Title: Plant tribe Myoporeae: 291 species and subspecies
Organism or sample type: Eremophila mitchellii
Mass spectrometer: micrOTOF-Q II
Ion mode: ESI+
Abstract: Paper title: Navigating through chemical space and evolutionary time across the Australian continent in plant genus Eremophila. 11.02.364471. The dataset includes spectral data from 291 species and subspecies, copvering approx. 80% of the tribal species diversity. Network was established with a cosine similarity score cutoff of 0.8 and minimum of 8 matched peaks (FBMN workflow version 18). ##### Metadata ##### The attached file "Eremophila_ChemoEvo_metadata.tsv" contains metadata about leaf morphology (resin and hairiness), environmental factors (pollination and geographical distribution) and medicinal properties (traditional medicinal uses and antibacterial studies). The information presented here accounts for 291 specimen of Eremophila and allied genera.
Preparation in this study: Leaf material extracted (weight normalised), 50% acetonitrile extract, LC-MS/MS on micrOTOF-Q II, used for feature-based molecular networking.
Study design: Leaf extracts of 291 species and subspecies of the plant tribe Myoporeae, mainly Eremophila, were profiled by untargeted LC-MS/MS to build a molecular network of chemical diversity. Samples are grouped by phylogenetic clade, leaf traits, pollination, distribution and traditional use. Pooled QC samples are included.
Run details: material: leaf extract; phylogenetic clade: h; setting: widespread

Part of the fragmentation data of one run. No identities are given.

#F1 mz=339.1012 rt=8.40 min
High (over 40%) | 177.056
Mid (10 to 40%) | 145.029	178.056	321.088
Low (up to 10%) | 69.031	81.036	85.027	109.032	149.051

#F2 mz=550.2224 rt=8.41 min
High (over 40%) | 177.054
Mid (10 to 40%) | 178.054	339.110
Low (up to 10%) | 321.095

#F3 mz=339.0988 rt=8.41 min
High (over 40%) | 177.055
Mid (10 to 40%) | 145.030	178.054
Low (up to 10%) | 81.034	109.032	117.031

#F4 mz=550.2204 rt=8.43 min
High (over 40%) | 177.055
Mid (10 to 40%) | 178.056	339.109
Low (up to 10%) | 321.098

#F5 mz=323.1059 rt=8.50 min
High (over 40%) | 177.054
Mid (10 to 40%) | 145.032	178.054
Low (up to 10%) | 89.038	93.068	117.033	149.058	155.086	157.098	163.039	190.125

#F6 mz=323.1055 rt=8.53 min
High (over 40%) | 177.056
Mid (10 to 40%) | 145.029	178.058

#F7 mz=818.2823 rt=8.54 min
High (over 40%) | 305.101	323.112
Mid (10 to 40%) | 177.059	324.110	324.165
Low (up to 10%) | 325.114	813.235

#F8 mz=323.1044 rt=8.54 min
High (over 40%) | 177.055
Mid (10 to 40%) | 145.029	178.059

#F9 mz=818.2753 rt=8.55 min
High (over 40%) | 305.100	323.113
Mid (10 to 40%) | 177.051	306.101	324.115
Low (up to 10%) | 163.036	273.101	377.287

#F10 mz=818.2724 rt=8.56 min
High (over 40%) | 323.109
Mid (10 to 40%) | 305.099	324.119
Low (up to 10%) | 177.053	306.118

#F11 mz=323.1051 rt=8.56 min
High (over 40%) | 177.055
Mid (10 to 40%) | 145.028	178.059

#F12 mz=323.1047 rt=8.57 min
High (over 40%) | 177.055
Mid (10 to 40%) | 145.028	178.059

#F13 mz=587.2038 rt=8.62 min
High (over 40%) | 177.055
Mid (10 to 40%) | 131.050	339.106
Low (up to 10%) | 178.060	231.106	321.099

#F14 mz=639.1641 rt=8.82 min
High (over 40%) | 177.053	301.071
Mid (10 to 40%) | 302.068
Low (up to 10%) | 165.109	178.059	339.102	340.086	372.178

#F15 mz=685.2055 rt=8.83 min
High (over 40%) | 177.053
Mid (10 to 40%) | 181.046	339.104
Low (up to 10%) | 121.074	131.046	163.042	163.072	178.070	321.090	329.095	340.102	685.204

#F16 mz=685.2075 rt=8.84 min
High (over 40%) | 177.055
Mid (10 to 40%) | 178.058	181.047	339.113
Low (up to 10%) | 131.049	163.038	321.094	339.246	340.104	685.207

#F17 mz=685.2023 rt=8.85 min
High (over 40%) | 177.054
Mid (10 to 40%) | 178.059	339.108
Low (up to 10%) | 131.047	145.030	163.037	181.051	321.090	329.098	340.110

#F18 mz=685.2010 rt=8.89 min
High (over 40%) | 177.055
Mid (10 to 40%) | 178.059	181.051	339.105

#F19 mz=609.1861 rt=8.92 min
High (over 40%) | 177.055
Mid (10 to 40%) | 131.049	178.057	339.106
Low (up to 10%) | 132.049	195.069	253.083	279.089	301.067	321.090	321.146

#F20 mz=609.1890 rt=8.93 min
High (over 40%) | 177.055
Mid (10 to 40%) | 178.058	301.074	339.109
Low (up to 10%) | 131.049	253.085

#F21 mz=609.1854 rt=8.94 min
High (over 40%) | 177.054
Mid (10 to 40%) | 131.049	178.060	339.108
Low (up to 10%) | 253.084	301.070	321.091

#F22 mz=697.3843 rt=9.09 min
High (over 40%) | 331.191
Mid (10 to 40%) | 177.053	203.071	257.115	275.128	313.180	332.194
Low (up to 10%) | 123.116	189.054	276.128	314.180	339.105

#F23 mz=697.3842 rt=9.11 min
High (over 40%) | 331.190
Mid (10 to 40%) | 203.070	257.115	275.129	313.180	332.195
Low (up to 10%) | 177.055	215.072	276.127	285.153	314.183

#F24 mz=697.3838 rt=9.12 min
High (over 40%) | 331.190
Mid (10 to 40%) | 203.069	257.119	275.127	313.180	332.197
Low (up to 10%) | 177.057	189.053	276.131	314.185

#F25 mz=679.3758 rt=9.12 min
High (over 40%) | 275.127	313.180	331.191
Mid (10 to 40%) | 203.070	257.120	276.127	314.184	332.194
Low (up to 10%) | 123.116	189.056

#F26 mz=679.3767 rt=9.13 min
High (over 40%) | 275.128	313.179	331.191
Mid (10 to 40%) | 203.069	257.118	276.135	314.181	332.193
Low (up to 10%) | 189.055	243.098

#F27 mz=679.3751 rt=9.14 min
High (over 40%) | 275.128	313.181	331.192
Mid (10 to 40%) | 203.070	257.117	276.131	314.186	332.194
Low (up to 10%) | 189.049	201.050	217.089	243.095

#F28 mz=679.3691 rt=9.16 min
High (over 40%) | 275.127	313.179	331.190
Mid (10 to 40%) | 203.070	257.120	276.130	314.185	332.194
Low (up to 10%) | 109.115	123.119	189.051	191.063	202.058	203.112	258.122	285.153

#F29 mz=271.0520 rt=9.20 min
High (over 40%) | 153.020
Mid (10 to 40%) | 115.050	119.050	121.029	159.077	163.038	171.079	185.101	197.066	199.076	256.197

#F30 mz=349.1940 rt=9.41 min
High (over 40%) | 245.116
Mid (10 to 40%) | 113.094	207.099	227.109	231.104	233.115	246.127	259.131	331.190	332.192
Low (up to 10%) | 99.082	105.078	107.081	161.063	197.092	209.098	217.101	239.108	241.144	243.104	245.192	246.169	247.123	248.107	258.127	271.181	313.002	313.191
